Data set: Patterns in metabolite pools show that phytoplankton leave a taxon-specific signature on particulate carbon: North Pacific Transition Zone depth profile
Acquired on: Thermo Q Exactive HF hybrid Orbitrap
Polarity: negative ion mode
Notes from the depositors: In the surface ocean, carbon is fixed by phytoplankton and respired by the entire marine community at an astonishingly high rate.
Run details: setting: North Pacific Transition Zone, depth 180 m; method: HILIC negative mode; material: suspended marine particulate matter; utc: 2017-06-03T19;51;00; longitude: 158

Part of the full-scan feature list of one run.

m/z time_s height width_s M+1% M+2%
76.969 115 1.8e5 15 - -
117.018 115 1.3e5 7 - -
129.055 116 2.1e5 8 - -
346.873 116 1.8e5 35 - -
137.940 116 1.1e5 5 - -
158.008 116 9.0e4 14 - -
426.839 117 2.0e5 30 - -
377.984 117 1.1e5 4 - -
93.034 118 3.8e5 69 - -
61.027 118 3.7e5 23 - -
120.056 118 3.0e5 10 - -
154.087 118 1.2e5 5 - -
210.059 119 1.4e5 17 - -
348.870 119 1.5e5 28 - -
91.029 121 3.3e5 14 - -
82.029 121 2.3e5 19 - -
123.055 121 2.0e5 56 - -
134.035 121 2.0e5 7 - -
81.045 121 1.3e5 19 - -
82.040 122 3.0e5 19 - -
60.957 123 2.6e5 13 - -
112.985 124 4.4e5 6 - -
88.003 126 1.6e5 50 - -
160.911 126 1.4e5 24 - -
61.011 126 1.4e5 7 - -
95.024 126 9.2e4 7 - -
61.037 127 1.5e5 17 - -
101.023 128 1.4e5 42 - -
383.097 129 4.4e5 5 - -
171.102 130 3.1e5 24 - -
181.087 131 1.9e5 12 - -
227.202 131 1.6e5 25 - -
107.049 131 1.0e5 4 - -
154.087 132 1.7e5 18 - -
125.060 132 1.1e5 7 - -
111.019 132 9.7e4 9 - -
130.930 133 1.4e5 23 - -
117.018 133 1.3e5 10 - -
215.074 133 1.3e5 8 - -
183.102 134 1.7e5 5 - -
